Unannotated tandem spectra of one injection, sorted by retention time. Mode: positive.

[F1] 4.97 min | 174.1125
Peak m/z = 55.0547 56.0498 69.0700 86.0597 86.0961 100.0755 109.9492 128.1070 132.1026 146.0604 156.1020
Relative intensity = 6.19 9.16 7.46 12.74 42.55 100.00 5.81 27.86 8.44 8.03 6.74

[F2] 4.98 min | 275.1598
Peak m/z = 55.0548 56.0498 61.0108 67.0544 69.0335 69.0700 70.0650 79.0545 83.0600 83.0859 84.0445 84.0810 85.0286 101.0714 104.0531 111.0807 116.0710 117.9984 128.1071 129.0654 130.0500 144.9931 147.0769 234.0777 256.7308 257.1488
Relative intensity = 28.10 20.85 17.72 3.53 6.76 5.08 56.20 3.12 12.71 13.04 100.00 16.86 14.25 6.36 15.04 58.20 58.59 3.01 6.69 26.81 48.34 3.45 36.50 20.03 4.17 14.49

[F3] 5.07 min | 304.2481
Peak m/z = 53.0025 55.0544 69.0701 83.0853 85.0286 111.1164 130.0657 199.1681
Relative intensity = 4.84 13.44 74.37 3.83 24.32 100.00 5.46 12.98

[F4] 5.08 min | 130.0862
Peak m/z = 58.0655 70.0650 84.0443 84.0810 112.0757 130.0866
Relative intensity = 4.45 100.00 15.43 15.01 31.03 26.61

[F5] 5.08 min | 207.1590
Peak m/z = 55.0547 57.0702 73.0644 79.0538 81.0696 83.0600 83.0851 89.0596 101.0965 107.0699 124.0422 124.0867 133.0859 151.0977 165.1131 166.0528
Relative intensity = 14.53 33.86 4.17 5.47 3.33 5.22 3.24 100.00 17.79 5.41 11.71 5.74 16.32 12.30 6.27 6.29

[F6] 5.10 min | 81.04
Peak m/z = 53.9978 54.0344
Relative intensity = 35.62 100.00

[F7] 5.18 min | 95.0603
Peak m/z = 53.9978 54.0343 68.0497 95.0600
Relative intensity = 100.00 76.56 4.82 35.21

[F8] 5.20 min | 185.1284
Peak m/z = 69.0334 70.0654 98.0600 100.0754 125.1076 126.0914 143.1181 185.1288
Relative intensity = 5.93 11.81 53.56 4.46 17.61 100.00 8.58 20.13

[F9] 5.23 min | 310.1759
Peak m/z = 56.0498 83.0601 84.0445 85.0287 91.0544 101.0706 129.0654 130.0501 136.0754 147.0768 247.1080 248.0902 265.1159
Relative intensity = 3.56 6.03 66.46 16.81 39.28 3.49 13.87 100.00 13.42 10.82 5.65 7.04 13.02

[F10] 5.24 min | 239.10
Peak m/z = 50.9806 63.0346 64.9274 82.9896 105.0334 151.0835 191.8783 193.1349 198.0721 214.8948 214.9754 239.0976
Relative intensity = 5.30 5.55 14.86 5.69 7.82 13.39 38.38 12.09 7.64 12.39 8.03 100.00

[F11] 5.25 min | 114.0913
Peak m/z = 55.0543 56.0498 58.0291 58.0651 69.0699 70.0650 72.0804 79.0545 86.0598 86.0710 86.0960 96.0809 104.0822 114.0911
Relative intensity = 0.92 0.54 5.22 0.79 3.15 13.28 0.60 2.36 4.98 2.81 0.86 3.20 0.85 100.00

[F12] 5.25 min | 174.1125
Peak m/z = 56.0498 64.9274 86.0598 86.0960 100.0754 109.9492 128.0493 128.1067 146.0603 156.1019
Relative intensity = 8.60 3.11 12.81 17.35 100.00 7.71 3.90 19.40 7.29 8.54

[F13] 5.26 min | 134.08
Peak m/z = 56.0498 74.0601 88.0393 104.0258 134.0816
Relative intensity = 64.79 100.00 5.02 3.15 17.09

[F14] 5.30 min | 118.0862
Peak m/z = 58.0652 72.0445 72.0804 76.0754 100.0755 118.0859
Relative intensity = 100.00 8.47 4.13 61.67 65.72 17.10

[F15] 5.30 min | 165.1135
Peak m/z = 66.0341 83.0600 101.0791 107.0603 124.0866 148.0866 165.1128
Relative intensity = 37.52 7.70 3.25 100.00 51.76 51.61 25.12

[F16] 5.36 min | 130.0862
Peak m/z = 58.0655 70.0650 84.0446 84.0811 112.0758 130.0866
Relative intensity = 7.01 100.00 14.98 29.86 56.59 40.31

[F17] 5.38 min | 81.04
Peak m/z = 53.9978 54.0343
Relative intensity = 32.40 100.00

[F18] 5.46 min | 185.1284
Peak m/z = 69.0335 70.0650 98.0601 100.0755 125.1075 126.0915 143.1184 185.1289
Relative intensity = 5.60 14.23 57.23 4.97 14.94 100.00 9.87 20.37

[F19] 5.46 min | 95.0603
Peak m/z = 53.9978 54.0343 68.0498 95.0601
Relative intensity = 100.00 77.39 15.71 64.75

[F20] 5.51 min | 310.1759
Peak m/z = 56.0499 83.0600 84.0445 85.0285 91.0543 101.0713 129.0655 130.0501 136.0755 147.0766 247.1073 248.0901 265.1198
Relative intensity = 4.94 6.99 67.19 3.21 46.56 3.37 11.69 100.00 14.77 10.57 4.38 7.59 14.60

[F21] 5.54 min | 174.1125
Peak m/z = 56.0497 60.0809 64.9274 70.0655 86.0604 86.0967 98.0601 100.0753 109.9492 114.0553 115.0952 128.0493 128.1070 132.9650 156.1018 174.1140
Relative intensity = 5.24 3.37 4.71 3.98 15.87 14.99 3.83 100.00 5.66 6.35 3.64 4.23 18.21 4.02 12.90 5.77

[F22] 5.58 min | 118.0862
Peak m/z = 58.0656 72.0443 76.0760 100.0754 118.0859
Relative intensity = 100.00 11.99 66.89 55.96 19.86

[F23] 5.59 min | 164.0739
Peak m/z = 58.0655 79.0538 100.0241 100.0753 118.0348 119.0522 147.0480
Relative intensity = 8.92 5.82 13.59 100.00 11.59 6.54 5.53

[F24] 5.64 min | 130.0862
Peak m/z = 58.0655 60.0558 70.0650 73.0283 84.0444 84.0810 95.0487 112.0757 130.0866
Relative intensity = 12.54 3.28 100.00 3.36 11.61 54.54 4.05 98.97 62.16

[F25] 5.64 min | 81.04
Peak m/z = 53.9978 54.0343
Relative intensity = 32.64 100.00

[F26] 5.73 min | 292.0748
Peak m/z = 65.0387 66.0462 67.0419 67.0544 69.0819 89.8953 93.0334 94.0529 95.0601 96.0443 108.0440 120.9927 134.0597 145.8380 163.0300 181.0965 184.0872 198.0219 205.7695 215.9626 226.0980 292.0728
Relative intensity = 52.10 5.12 25.17 5.01 5.20 5.09 11.05 32.59 31.03 5.89 43.24 5.13 39.43 6.37 6.09 10.82 11.38 44.46 6.10 5.63 10.82 100.00

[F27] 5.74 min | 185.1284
Peak m/z = 69.0335 70.0650 98.0602 100.0755 125.1077 126.0917 143.1188 185.1290
Relative intensity = 5.61 13.98 56.30 5.52 19.30 100.00 8.25 20.58

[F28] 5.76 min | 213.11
Peak m/z = 57.0452 83.0603 84.0556 125.0909 169.0722 170.0801 185.1029
Relative intensity = 4.10 3.81 25.76 4.72 4.83 100.00 89.50

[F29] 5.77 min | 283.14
Peak m/z = 56.0497 63.0540 69.0334 72.0444 83.0599 86.0596 93.0444 100.0754 101.0790 110.0717 128.0699 147.8445 156.0759 170.0926 237.1336 242.1007 260.1113 283.1367
Relative intensity = 4.70 3.56 3.99 9.73 18.79 10.48 6.57 26.10 4.54 100.00 4.67 4.61 22.19 27.22 4.89 7.06 4.74 9.29

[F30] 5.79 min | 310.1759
Peak m/z = 56.0499 83.0600 84.0445 91.0544 129.0654 130.0501 136.0754 147.0766 247.1077 248.0903 265.1158
Relative intensity = 4.03 7.09 67.38 42.19 12.43 100.00 12.43 11.86 5.33 7.74 10.44

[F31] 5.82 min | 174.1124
Peak m/z = 56.0498 64.9274 69.0335 70.0655 72.0810 86.0059 86.0605 86.0967 100.0753 114.0553 115.0952 128.0493 128.1066 146.0603 156.1019 174.1119
Relative intensity = 5.71 3.65 3.68 3.54 3.43 3.14 24.78 11.07 100.00 4.92 4.55 5.07 19.91 14.32 14.18 6.16

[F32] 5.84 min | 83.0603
Peak m/z = 59.1071 79.7875 83.0607
Relative intensity = 36.10 43.57 100.00

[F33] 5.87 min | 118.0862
Peak m/z = 58.0652 72.0445 72.0810 76.0754 100.0755 118.0860
Relative intensity = 100.00 6.80 3.48 60.21 56.45 19.58

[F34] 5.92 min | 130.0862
Peak m/z = 58.0655 70.0650 84.0444 84.0810 112.0757 130.0866
Relative intensity = 7.74 100.00 6.87 27.39 50.59 40.48

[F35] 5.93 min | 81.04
Peak m/z = 53.9979 54.0343
Relative intensity = 34.11 100.00

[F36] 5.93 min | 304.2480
Peak m/z = 53.0023 55.0544 69.0700 85.0286 111.1164 130.0656 199.1687
Relative intensity = 3.95 11.83 73.44 28.44 100.00 19.93 12.09

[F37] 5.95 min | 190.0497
Peak m/z = 55.0183 76.0219 85.0651 89.0388 116.0497 134.0596 144.1028 162.0549 190.0510
Relative intensity = 4.97 4.47 4.90 18.14 23.65 5.58 7.58 100.00 40.41

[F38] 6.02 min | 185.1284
Peak m/z = 69.0336 70.0651 98.0602 100.0756 125.1077 126.0917 143.1189 170.0802 185.1290
Relative intensity = 5.62 14.98 57.37 5.91 18.42 100.00 11.31 3.43 22.95

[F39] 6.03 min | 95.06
Peak m/z = 53.9978 54.0343 68.0497 95.0601
Relative intensity = 100.00 71.92 11.38 60.69

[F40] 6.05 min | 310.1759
Peak m/z = 56.0499 83.0600 84.0445 91.0544 101.0715 129.0654 130.0502 136.0754 147.0768 247.1075 248.0905 265.1160
Relative intensity = 4.05 6.82 76.95 44.78 3.36 13.07 100.00 12.03 10.83 5.49 8.04 13.51

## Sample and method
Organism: Homo sapiens
MS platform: Q Exactive
Sample: method: pHILIC, Q Exactive, positive mode MS/MS; smoking: NonSmoker; extract: chloroform/methanol/water (1:3:1); material: urine; clinical group: resistant hypertension patients
Study: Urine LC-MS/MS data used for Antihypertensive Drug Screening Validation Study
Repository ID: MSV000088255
